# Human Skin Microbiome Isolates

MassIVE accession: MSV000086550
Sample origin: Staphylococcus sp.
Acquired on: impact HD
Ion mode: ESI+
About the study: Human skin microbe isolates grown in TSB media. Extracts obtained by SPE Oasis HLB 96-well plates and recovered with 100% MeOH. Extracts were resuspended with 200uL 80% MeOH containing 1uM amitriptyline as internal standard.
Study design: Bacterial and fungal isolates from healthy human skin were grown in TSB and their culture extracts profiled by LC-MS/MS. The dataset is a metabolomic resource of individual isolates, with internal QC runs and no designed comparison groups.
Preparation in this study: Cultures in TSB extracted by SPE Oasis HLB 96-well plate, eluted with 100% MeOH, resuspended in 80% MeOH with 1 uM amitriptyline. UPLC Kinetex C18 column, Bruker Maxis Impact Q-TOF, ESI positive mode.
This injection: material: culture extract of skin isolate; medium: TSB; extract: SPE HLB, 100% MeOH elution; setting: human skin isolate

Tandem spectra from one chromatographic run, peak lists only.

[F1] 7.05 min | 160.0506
short | 116.028 144.056
medium | 102.014 115.025 131.040 142.038 143.025
tall | 117.027 130.035 132.053 143.046 160.050

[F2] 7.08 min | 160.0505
short | 118.031
medium | 105.036 115.021 117.026 131.042 142.039
tall | 130.036 132.052 143.047 160.051

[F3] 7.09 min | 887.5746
short | 229.134 383.221 646.355
medium | 645.348
tall | 887.574

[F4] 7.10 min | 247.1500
short | 83.024 98.028 189.090
medium | 107.027 120.050 125.060 154.047 165.090
tall | 124.057 148.061

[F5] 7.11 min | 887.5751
short | 229.133 284.804 299.241 300.248 383.221 524.464 627.343 645.346 646.350
tall | 887.575

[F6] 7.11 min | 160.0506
medium | 89.002 116.032 129.027 131.039 133.053 142.039 158.037
tall | 115.023 117.027 130.037 132.051 143.046 160.051

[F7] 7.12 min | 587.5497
short | 455.978
medium | 558.016 585.442 586.048
tall | 587.549

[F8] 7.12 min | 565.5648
short | 184.865 227.085 284.272 300.300 565.572
medium | 281.281 283.266 309.316 311.301 312.310 328.327
tall | 282.265 299.291 310.298 327.323

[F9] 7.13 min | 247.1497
short | 65.995 83.024 149.065 153.040 189.093
medium | 107.029 120.049 125.059 154.048 165.090
tall | 124.057 148.061

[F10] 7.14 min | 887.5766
short | 299.243 300.248 383.219 524.477 617.309 645.347 646.341 647.343 885.562
tall | 887.575

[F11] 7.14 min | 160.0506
short | 105.033
medium | 103.021 115.024 118.035 120.024 131.041 142.037
tall | 117.026 130.036 132.052 143.046 160.051

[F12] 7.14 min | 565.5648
short | 178.876 245.093 284.281 300.294 328.326 563.370 565.565
medium | 281.279 283.267 299.291 309.314 312.304 327.326
tall | 282.265 310.298 311.301

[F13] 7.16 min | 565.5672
short | 184.868 199.088 279.109 300.296 312.314 565.569
medium | 281.280 284.279 309.314 327.326 328.335
tall | 282.265 283.269 299.293 310.299 311.301

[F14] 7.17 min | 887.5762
short | 229.133 299.250 383.219 523.465 627.343 631.316 645.344
tall | 887.577

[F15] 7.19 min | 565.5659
short | 190.877 312.314 328.332 563.377
medium | 281.280 284.277 299.292 300.295 309.315 327.324 565.565
tall | 282.265 283.268 310.298 311.301

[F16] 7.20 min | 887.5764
short | 299.252 383.219 631.309 645.346 646.361
tall | 887.576

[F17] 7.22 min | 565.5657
short | 312.303 565.566
medium | 281.282 284.279 299.291 300.297 309.314 327.325 328.329
tall | 282.266 283.269 310.299 311.301

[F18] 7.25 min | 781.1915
short | 73.009 149.018 167.030 224.045 281.035 285.995 362.021 374.094 430.083
medium | 223.045 225.037 284.995 286.993 299.048 300.049 301.046 356.060 358.056 359.020 360.020 361.017 371.096 372.092 373.092 431.078
tall | 355.060 357.059 781.191

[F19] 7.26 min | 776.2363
short | 149.020 167.032 239.080
medium | 73.009 224.046 225.027 281.036 285.995 297.067 300.050 301.047 341.006 357.056 360.021 361.018 372.094 373.085 429.081 430.081 431.081 445.116
tall | 223.044 284.996 299.049 355.060 356.061 359.019 371.092

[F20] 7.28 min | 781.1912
short | 105.037 224.046 284.996 286.992 300.048 301.048 302.048 341.007 358.057 362.020 372.091 429.082 447.111
medium | 223.045 225.040 281.036 285.996 299.048 356.062 357.058 359.022 360.017 361.017 371.093 373.085 431.080
tall | 355.060 781.190

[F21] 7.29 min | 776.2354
medium | 149.020 167.030 194.981 224.046 225.024 266.984 281.039 285.998 297.067 300.049 301.045 341.005 357.056 360.019 361.013 372.093 373.081 415.029 429.081 430.083 445.114
tall | 223.046 284.996 299.048 355.060 356.061 359.016 371.091

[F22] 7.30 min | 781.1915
short | 149.021 225.039 282.037 341.004 343.005 429.087 430.082 551.332 607.388
medium | 122.066 223.045 284.994 286.994 299.049 300.047 301.045 356.061 358.055 359.021 360.022 361.018 371.091 372.093 373.088 431.077
tall | 355.060 357.059 781.191

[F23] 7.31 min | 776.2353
medium | 149.019 167.033 194.982 224.047 225.026 281.036 297.072 298.070 300.047 301.047 341.008 358.060 360.016 361.014 372.094 373.079 431.082 503.101 504.100
tall | 223.044 284.995 299.049 355.058 356.062 357.059 359.018 371.091 429.085

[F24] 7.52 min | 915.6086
short | 299.251 327.279 646.338 673.377 913.596
medium | 645.345
tall | 915.607

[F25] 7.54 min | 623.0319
short | 269.922 287.934 291.925 309.939 311.934 329.948 333.939 353.946 395.959 416.958 457.979 478.989
medium | 289.930 290.915 331.943 351.950 413.970 415.965 455.982 541.008
tall | 393.962 475.989 477.985 540.004 558.014 623.032

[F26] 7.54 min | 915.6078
short | 300.242 646.345 673.376 913.604
medium | 645.347
tall | 915.609

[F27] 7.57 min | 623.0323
short | 125.962 269.922 287.933 290.914 292.910 309.939 329.948 352.936 353.943 373.956 395.962
medium | 289.930 291.925 331.943 351.950 413.970 415.966 457.977 541.006
tall | 393.963 455.982 475.988 477.984 540.004 558.016 623.031

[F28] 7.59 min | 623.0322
short | 125.962 287.934 309.941 333.943 353.948
medium | 269.923 289.929 290.913 291.927 331.943 351.949 373.957 395.959 413.970 415.967 457.979 541.009
tall | 393.963 455.981 475.989 477.984 540.004 558.016 623.032

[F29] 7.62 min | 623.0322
short | 269.923 287.934 290.915 291.924 311.934 329.948 349.955 352.933 353.947 373.956 391.970 395.961 559.017
medium | 125.963 289.930 331.943 351.952 413.971 415.965 457.980 541.006
tall | 393.963 455.982 475.989 477.985 540.004 558.016 623.032

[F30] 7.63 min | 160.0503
short | 129.030 133.025 144.031
medium | 103.025 115.023 116.019 117.026 118.029 131.040 132.053 142.042
tall | 130.036 143.045 160.051

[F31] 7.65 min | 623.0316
short | 290.914 291.926 329.948 333.938 352.937 391.966 395.960 478.984
medium | 125.962 269.922 287.935 289.930 311.938 331.942 351.951 353.948 373.954 413.970 415.964 457.980 541.008
tall | 393.964 455.983 475.989 477.986 540.004 558.016 623.031

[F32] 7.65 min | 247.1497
short | 83.024 125.061 149.062 189.092 230.125
medium | 107.029 120.050 154.048 165.089
tall | 124.058 148.061

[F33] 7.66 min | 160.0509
short | 103.022 120.024
medium | 91.019 115.024 117.033 131.041 142.038
tall | 130.036 132.052 143.046 160.051

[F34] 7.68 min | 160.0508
short | 91.019 103.022 116.025 118.033
medium | 115.023 117.027 131.040 142.038
tall | 130.036 132.052 143.046 160.049

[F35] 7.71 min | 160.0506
short | 158.034
medium | 91.019 103.021 117.026 131.043 133.055 142.037
tall | 115.022 130.036 132.051 143.045 160.052

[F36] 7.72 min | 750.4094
short | 194.981 580.465 713.401 750.407
medium | 712.385
tall | 709.383 710.387 711.381

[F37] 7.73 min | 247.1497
short | 83.024 98.028 125.057 189.092
medium | 107.027 120.049 154.048 165.089
tall | 124.058 148.060

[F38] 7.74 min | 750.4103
short | 124.057 156.971 194.985 195.115 218.055 579.453 747.513 747.559
medium | 693.356 712.386 713.381
tall | 709.383 710.385 711.383

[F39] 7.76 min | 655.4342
short | 169.109 209.057 245.094 269.236 312.286 423.186 427.245 478.299 495.235 653.497
medium | 228.131 244.110 245.118 255.119 283.245 297.266 311.284 446.269 462.301
tall | 445.267 460.291 461.294 655.432

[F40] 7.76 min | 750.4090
short | 190.879 194.981 195.118 713.390
tall | 709.381 710.385 711.381 712.386

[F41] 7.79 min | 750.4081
short | 194.983 263.124 653.322 693.344 713.383
tall | 709.381 710.387 711.384 712.380

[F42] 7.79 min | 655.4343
short | 560.468
medium | 214.143 245.096 283.250 297.265 311.282 445.268 446.275 462.303
tall | 244.110 460.289 461.293 655.434

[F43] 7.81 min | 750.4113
short | 194.982 713.391
tall | 709.383 710.386 711.383 712.386

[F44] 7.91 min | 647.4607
short | 244.109 284.805 349.181 644.525
medium | 147.090 189.143 291.105 347.169 348.169 385.227 442.289 591.402 608.420 609.445
tall | 441.287 647.461

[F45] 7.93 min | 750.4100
short | 693.349 713.388
medium | 712.385
tall | 709.383 710.386 711.382

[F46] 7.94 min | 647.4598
short | 123.009 189.140 194.982 284.797 348.167 385.226 386.227 591.402 609.418 645.463 645.553
medium | 147.091 291.102 347.167 403.234 442.285 608.419
tall | 441.285 647.459

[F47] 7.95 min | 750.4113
short | 311.280 693.347
tall | 709.383 710.386 711.382 712.384

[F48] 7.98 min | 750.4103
short | 311.283 713.385
medium | 283.249
tall | 709.384 710.386 711.382 712.385

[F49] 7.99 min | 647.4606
short | 90.941 147.091 189.143 244.107 442.291 536.237 585.537
medium | 291.102 348.174 385.226 441.286
tall | 347.167 647.461

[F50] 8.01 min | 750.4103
short | 284.252
medium | 283.248 311.283 713.388
tall | 709.382 710.384 711.383 712.385

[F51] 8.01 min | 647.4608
short | 181.060 237.092 244.109 304.967 348.168 385.221 403.228 591.403 645.306 645.495 645.549
medium | 147.089 291.104 347.165 441.285 442.289
tall | 647.461
